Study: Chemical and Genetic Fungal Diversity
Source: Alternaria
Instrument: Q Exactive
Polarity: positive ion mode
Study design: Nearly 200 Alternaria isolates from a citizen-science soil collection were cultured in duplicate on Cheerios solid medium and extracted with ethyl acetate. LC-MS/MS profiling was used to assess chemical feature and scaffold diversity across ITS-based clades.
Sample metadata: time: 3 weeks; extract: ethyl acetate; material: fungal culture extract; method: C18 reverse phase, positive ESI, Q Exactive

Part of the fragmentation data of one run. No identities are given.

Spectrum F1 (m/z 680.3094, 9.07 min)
S above 33% of base peak at m/z 412.156 / 465.131 / 609.260 / 680.309.
M 8-33% at m/z 270.042 / 288.052 / 336.076 / 364.071 / 421.141 / 438.144 / 440.189 / 442.203 / 447.118 / 448.127 / 466.134 / 483.205 / 610.263 / 637.292.

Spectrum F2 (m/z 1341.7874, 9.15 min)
S above 33% of base peak at m/z 412.156 / 484.214 / 501.216 / 502.224 / 841.441 / 894.482 / 912.492.
M 8-33% at m/z 410.140 / 430.167 / 440.188 / 465.131 / 483.206 / 525.241 / 697.312 / 769.385 / 823.431 / 869.474 / 913.495.

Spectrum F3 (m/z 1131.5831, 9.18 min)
S above 33% of base peak at m/z 412.156 / 465.131 / 484.214 / 502.224 / 525.240 / 841.442 / 912.492 / 1131.580.
M 8-33% at m/z 410.140 / 430.167 / 440.188 / 485.218 / 501.217 / 609.262 / 697.312 / 769.384 / 869.473 / 913.496.

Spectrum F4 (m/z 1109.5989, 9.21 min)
S above 33% of base peak at m/z 412.156 / 465.132 / 484.213 / 501.217 / 609.259 / 637.292 / 680.309 / 894.481 / 912.493.
M 8-33% at m/z 430.167 / 438.142 / 440.190 / 483.205 / 502.223 / 610.263 / 823.431 / 841.444 / 895.491.

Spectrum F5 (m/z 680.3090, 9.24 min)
S above 33% of base peak at m/z 412.156 / 465.131 / 609.260.
M 8-33% at m/z 270.042 / 288.052 / 336.076 / 364.071 / 421.141 / 438.144 / 440.188 / 442.203 / 447.118 / 466.134 / 610.263 / 637.292 / 680.310.
W below 8% at m/z 391.054 / 448.127.

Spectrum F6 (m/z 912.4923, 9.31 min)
S above 33% of base peak at m/z 412.156 / 484.213 / 501.217 / 502.224 / 841.441 / 912.492.
M 8-33% at m/z 410.140 / 413.160 / 430.167 / 440.188 / 465.131 / 483.206 / 485.219 / 525.240 / 697.312 / 769.385 / 842.445 / 869.474.

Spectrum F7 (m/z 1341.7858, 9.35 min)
S above 33% of base peak at m/z 412.156 / 430.167 / 484.213 / 501.217 / 502.224 / 525.240 / 841.441 / 894.481 / 912.492.
M 8-33% at m/z 410.140 / 465.132 / 483.206 / 485.220 / 697.311 / 769.384 / 823.432 / 869.473 / 913.495.

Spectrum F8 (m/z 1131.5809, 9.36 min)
S above 33% of base peak at m/z 412.156 / 484.214 / 502.224 / 841.441 / 912.492 / 1131.580.
M 8-33% at m/z 430.167 / 440.187 / 465.131 / 485.219 / 501.217 / 525.240 / 609.260 / 697.312 / 769.385 / 842.446 / 869.472 / 913.495.

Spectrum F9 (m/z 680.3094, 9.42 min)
S above 33% of base peak at m/z 412.156 / 465.131 / 609.260.
M 8-33% at m/z 270.042 / 288.052 / 336.076 / 364.071 / 421.141 / 438.144 / 440.188 / 442.203 / 447.119 / 466.134 / 483.206 / 610.263 / 637.292 / 680.310.
W below 8% at m/z 391.055.

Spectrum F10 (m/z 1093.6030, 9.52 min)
S above 33% of base peak at m/z 412.156 / 438.143 / 465.131 / 467.211 / 483.206 / 484.213 / 607.246 / 609.261 / 680.309 / 878.485 / 896.496.
M 8-33% at m/z 184.073 / 198.112 / 364.071 / 448.127 / 499.201 / 662.299 / 664.314.

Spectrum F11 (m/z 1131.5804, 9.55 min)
S above 33% of base peak at m/z 412.156 / 465.131 / 484.214 / 502.224 / 525.240 / 841.441 / 912.492 / 1131.580.
M 8-33% at m/z 430.167 / 483.206 / 485.220 / 501.217 / 607.245 / 609.262 / 697.312 / 769.385 / 869.474 / 913.495.

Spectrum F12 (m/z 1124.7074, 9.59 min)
S above 33% of base peak at m/z 465.131 / 609.260 / 680.309.
M 8-33% at m/z 412.156 / 438.143 / 610.263 / 637.292 / 681.312.
W below 8% at m/z 364.071 / 421.141 / 440.189 / 442.203 / 447.118 / 448.127 / 453.182 / 466.134 / 483.206 / 662.301.

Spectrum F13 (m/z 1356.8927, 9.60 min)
S above 33% of base peak at m/z 412.156 / 484.213 / 502.224 / 841.441 / 912.492.
M 8-33% at m/z 410.140 / 430.167 / 465.131 / 485.219 / 501.216 / 525.240 / 697.311 / 769.384 / 823.430 / 842.444 / 869.473 / 894.481 / 913.495.

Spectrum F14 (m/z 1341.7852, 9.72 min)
S above 33% of base peak at m/z 412.156 / 430.167 / 484.214 / 501.217 / 502.224 / 525.240 / 841.441 / 894.481 / 912.492.
M 8-33% at m/z 410.139 / 440.188 / 483.206 / 609.299 / 697.312 / 769.384 / 823.431 / 869.473 / 913.494.

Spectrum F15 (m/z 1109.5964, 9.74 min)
S above 33% of base peak at m/z 412.156 / 465.131 / 501.217 / 609.259 / 680.309 / 894.482 / 912.492.
M 8-33% at m/z 430.167 / 438.143 / 440.189 / 483.206 / 484.214 / 502.224 / 525.241 / 610.261 / 637.292 / 823.430 / 841.441.

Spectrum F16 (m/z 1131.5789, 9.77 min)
S above 33% of base peak at m/z 412.156 / 484.214 / 502.224 / 525.240 / 841.442 / 912.492 / 1131.579.
M 8-33% at m/z 410.141 / 430.167 / 465.131 / 485.219 / 501.217 / 609.264 / 697.311 / 769.385 / 842.444 / 869.473 / 913.495.

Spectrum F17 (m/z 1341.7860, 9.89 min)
S above 33% of base peak at m/z 412.156 / 430.167 / 484.214 / 501.217 / 502.224 / 525.240 / 841.441 / 894.482 / 912.492.
M 8-33% at m/z 410.140 / 440.187 / 465.131 / 483.207 / 697.311 / 769.385 / 823.432 / 869.473 / 913.495.

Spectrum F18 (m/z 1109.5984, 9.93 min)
S above 33% of base peak at m/z 412.156 / 465.131 / 484.213 / 501.217 / 609.260 / 680.310 / 894.480.
M 8-33% at m/z 421.143 / 430.167 / 438.143 / 440.189 / 483.207 / 502.224 / 525.240 / 610.263 / 637.292 / 841.438 / 912.493.

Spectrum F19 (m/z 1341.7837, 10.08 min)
S above 33% of base peak at m/z 412.156 / 430.167 / 484.214 / 501.217 / 502.224 / 525.240 / 841.441 / 894.482 / 912.492.
M 8-33% at m/z 410.140 / 465.132 / 483.206 / 609.298 / 697.311 / 769.385 / 823.432 / 869.473 / 913.495.

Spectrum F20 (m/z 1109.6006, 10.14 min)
S above 33% of base peak at m/z 412.156 / 465.131 / 483.207 / 484.214 / 501.217 / 609.259 / 680.310 / 894.478 / 912.493.
M 8-33% at m/z 430.167 / 438.143 / 440.186 / 453.184 / 502.226 / 525.240 / 610.263 / 637.291 / 841.438.

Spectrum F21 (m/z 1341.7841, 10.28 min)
S above 33% of base peak at m/z 412.156 / 484.213 / 501.217 / 502.224 / 841.441 / 894.481 / 912.492.
M 8-33% at m/z 430.167 / 465.131 / 483.206 / 485.218 / 525.241 / 609.298 / 697.311 / 769.385 / 823.432 / 869.472 / 913.495.

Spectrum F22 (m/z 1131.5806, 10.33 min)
S above 33% of base peak at m/z 412.156 / 484.213 / 502.224 / 841.441 / 912.492 / 1131.572.
M 8-33% at m/z 410.140 / 430.167 / 440.189 / 465.131 / 485.220 / 501.218 / 525.240 / 609.261 / 697.313 / 769.385 / 869.473 / 913.495.

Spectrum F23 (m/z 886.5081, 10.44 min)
S above 33% of base peak at m/z 119.085 / 427.250.
M 8-33% at m/z 120.089 / 428.252.
W below 8% at m/z 111.044 / 129.054 / 133.065 / 135.080 / 229.001 / 413.216 / 429.251.

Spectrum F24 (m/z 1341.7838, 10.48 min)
S above 33% of base peak at m/z 412.156 / 430.167 / 484.214 / 501.217 / 502.224 / 525.241 / 841.441 / 894.480 / 912.492.
M 8-33% at m/z 410.140 / 440.187 / 465.131 / 483.205 / 697.311 / 769.385 / 823.432 / 869.473 / 913.493.

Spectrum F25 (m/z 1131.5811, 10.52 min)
S above 33% of base peak at m/z 412.156 / 465.131 / 484.213 / 502.224 / 525.240 / 769.383 / 841.441 / 912.492 / 1131.572.
M 8-33% at m/z 410.141 / 430.166 / 440.188 / 501.217 / 609.266 / 697.313 / 842.444 / 869.471 / 913.496.

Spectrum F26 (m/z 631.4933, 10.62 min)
S above 33% of base peak at m/z 418.250 / 474.312 / 530.375 / 586.437.
M 8-33% at m/z 362.187 / 419.252 / 475.316 / 531.378 / 587.440.
W below 8% at m/z 57.070 / 306.124 / 476.319 / 631.488.

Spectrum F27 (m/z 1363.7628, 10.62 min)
S above 33% of base peak at m/z 412.156 / 484.214 / 1363.765.
M 8-33% at m/z 236.089 / 430.168 / 465.132 / 501.217 / 502.224 / 525.240 / 697.311 / 769.385 / 823.433 / 841.441 / 869.472 / 912.492 / 935.481.
W below 8% at m/z 380.218 / 440.188.

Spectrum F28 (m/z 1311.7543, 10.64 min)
S above 33% of base peak at m/z 412.156 / 484.214 / 501.217 / 502.224 / 525.240 / 841.442 / 912.491.
M 8-33% at m/z 398.140 / 410.139 / 430.167 / 440.188 / 453.185 / 465.131 / 470.199 / 869.471 / 882.478 / 894.482 / 898.479.

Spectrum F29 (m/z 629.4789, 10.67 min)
S above 33% of base peak at m/z 418.250 / 474.312 / 530.375.
M 8-33% at m/z 362.187 / 475.316 / 586.437.
W below 8% at m/z 57.070 / 306.125 / 419.252 / 531.378 / 587.440 / 602.388.

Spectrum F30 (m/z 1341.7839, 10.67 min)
S above 33% of base peak at m/z 412.156 / 484.213 / 501.216 / 502.224 / 841.441 / 894.481 / 912.491.
M 8-33% at m/z 410.139 / 430.167 / 440.187 / 483.205 / 525.240 / 697.312 / 769.386 / 823.432 / 842.445 / 869.473 / 913.496.

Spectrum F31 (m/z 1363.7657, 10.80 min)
S above 33% of base peak at m/z 412.156 / 484.214 / 1363.766.
M 8-33% at m/z 236.089 / 410.140 / 430.167 / 465.131 / 501.218 / 502.224 / 525.241 / 697.313 / 769.385 / 841.442 / 869.473 / 912.493 / 935.482.
W below 8% at m/z 380.219 / 607.244.

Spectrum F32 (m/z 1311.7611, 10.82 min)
S above 33% of base peak at m/z 412.156 / 484.213 / 501.217 / 502.224 / 525.240 / 841.443 / 882.477 / 894.482 / 912.493.
M 8-33% at m/z 398.141 / 410.141 / 430.167 / 485.221 / 595.284 / 811.431 / 869.473 / 898.478 / 913.493.

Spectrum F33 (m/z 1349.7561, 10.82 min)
S above 33% of base peak at m/z 1349.755.
M 8-33% at m/z 412.156 / 484.214 / 502.224 / 827.429.
W below 8% at m/z 236.089 / 398.140 / 430.168 / 470.197 / 501.217 / 525.239 / 697.312 / 755.369 / 841.443 / 898.477 / 912.492 / 920.482 / 921.469.

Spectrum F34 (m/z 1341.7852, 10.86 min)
S above 33% of base peak at m/z 412.156 / 430.167 / 484.214 / 501.217 / 502.224 / 525.240 / 841.441 / 894.481 / 912.492.
M 8-33% at m/z 410.140 / 440.188 / 465.131 / 483.208 / 697.311 / 769.385 / 823.431 / 869.474 / 913.496.

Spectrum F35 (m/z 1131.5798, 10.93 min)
S above 33% of base peak at m/z 412.156 / 484.213 / 502.224 / 525.240 / 769.385 / 841.442 / 912.492 / 1131.577.
M 8-33% at m/z 430.167 / 440.188 / 465.131 / 485.219 / 501.217 / 607.246 / 697.311 / 842.444 / 869.474 / 913.495.

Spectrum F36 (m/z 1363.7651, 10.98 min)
S above 33% of base peak at m/z 484.214 / 1363.767.
M 8-33% at m/z 412.156 / 430.167 / 501.216 / 502.224 / 525.240 / 697.312 / 769.385 / 841.441 / 869.473 / 912.492 / 935.482.
W below 8% at m/z 236.089 / 380.219 / 410.140 / 607.244 / 823.432.

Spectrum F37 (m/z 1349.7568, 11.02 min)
S above 33% of base peak at m/z 1349.756.
M 8-33% at m/z 163.024 / 236.089 / 412.157 / 484.214 / 502.224 / 525.241 / 827.432 / 898.479 / 912.497.
W below 8% at m/z 398.141 / 470.199 / 501.217 / 755.371 / 841.443 / 920.485 / 935.481 / 936.486.

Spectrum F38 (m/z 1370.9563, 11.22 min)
S above 33% of base peak at m/z 439.202 / 495.265 / 496.268 / 551.328 / 607.390 / 663.452 / 664.455.
M 8-33% at m/z 383.140 / 440.206 / 552.331 / 608.393 / 665.458 / 708.509.
W below 8% at m/z 327.076 / 384.143 / 497.271 / 553.333 / 609.395.

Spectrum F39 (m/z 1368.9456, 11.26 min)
S above 33% of base peak at m/z 439.202 / 495.265 / 551.328 / 607.389 / 663.452.
M 8-33% at m/z 383.140 / 496.268 / 664.455.
W below 8% at m/z 327.076 / 440.206 / 552.331 / 608.393.

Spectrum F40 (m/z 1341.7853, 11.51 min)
S above 33% of base peak at m/z 412.156 / 484.214 / 502.224 / 841.441 / 912.492.
M 8-33% at m/z 430.167 / 465.131 / 483.206 / 495.265 / 501.217 / 525.240 / 697.312 / 769.383 / 823.434 / 842.444 / 869.474 / 894.481 / 913.495.

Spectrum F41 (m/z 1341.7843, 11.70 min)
S above 33% of base peak at m/z 412.156 / 484.214 / 502.224 / 841.441 / 912.492.
M 8-33% at m/z 410.140 / 430.167 / 465.131 / 483.207 / 501.217 / 525.240 / 697.313 / 769.385 / 823.434 / 842.446 / 869.473 / 894.481 / 913.495.

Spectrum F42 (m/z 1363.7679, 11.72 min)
S above 33% of base peak at m/z 412.156 / 484.213 / 1363.766.
M 8-33% at m/z 236.089 / 430.167 / 501.217 / 502.224 / 525.240 / 697.312 / 769.384 / 841.441 / 869.472 / 912.492 / 935.482.
W below 8% at m/z 410.139 / 465.131 / 607.245 / 823.431.

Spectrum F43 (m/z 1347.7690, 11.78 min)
S above 33% of base peak at m/z 1347.771.
M 8-33% at m/z 236.089 / 412.156 / 484.214 / 609.299 / 825.446 / 919.486 / 935.485.
W below 8% at m/z 163.024 / 380.220 / 406.232 / 502.224 / 525.243 / 596.253 / 896.498 / 912.493 / 918.477 / 936.487.

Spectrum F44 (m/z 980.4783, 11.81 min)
S above 33% of base peak at m/z 412.156 / 484.214 / 502.225 / 525.240 / 841.442 / 912.493.
M 8-33% at m/z 306.279 / 410.140 / 412.281 / 430.166 / 453.184 / 465.131 / 501.218 / 697.313 / 769.383 / 869.473 / 913.495 / 980.481.

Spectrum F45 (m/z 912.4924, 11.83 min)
S above 33% of base peak at m/z 412.156 / 484.213 / 501.216 / 502.224 / 841.441 / 912.492.
M 8-33% at m/z 410.140 / 412.280 / 430.167 / 440.188 / 465.131 / 483.206 / 485.218 / 525.240 / 697.312 / 769.384 / 842.444 / 869.473.

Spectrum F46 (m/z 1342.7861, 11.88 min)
S above 33% of base peak at m/z 412.156 / 484.213 / 501.217 / 502.223 / 525.240 / 841.441 / 842.445 / 912.492 / 913.495.
M 8-33% at m/z 410.140 / 413.160 / 430.167 / 485.218 / 503.228 / 697.311 / 769.385 / 869.472 / 894.479.

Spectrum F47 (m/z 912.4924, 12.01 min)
S above 33% of base peak at m/z 412.156 / 484.213 / 501.217 / 502.224 / 841.441 / 912.492.
M 8-33% at m/z 410.140 / 412.281 / 430.167 / 440.187 / 465.131 / 483.206 / 485.219 / 525.240 / 697.311 / 769.384 / 842.445 / 869.473.

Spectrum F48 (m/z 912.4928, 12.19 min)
S above 33% of base peak at m/z 412.156 / 484.213 / 502.224.
M 8-33% at m/z 408.125 / 410.140 / 413.158 / 428.151 / 430.167 / 440.187 / 465.131 / 485.220 / 501.217 / 525.240 / 697.312 / 769.386 / 841.440 / 869.471 / 912.495.

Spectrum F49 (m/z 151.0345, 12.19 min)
S above 33% of base peak at m/z 88.004 / 111.020.
M 8-33% at m/z 97.009 / 110.020.
W below 8% at m/z 78.999 / 87.004 / 110.060 / 113.963 / 115.964 / 133.974 / 138.980.
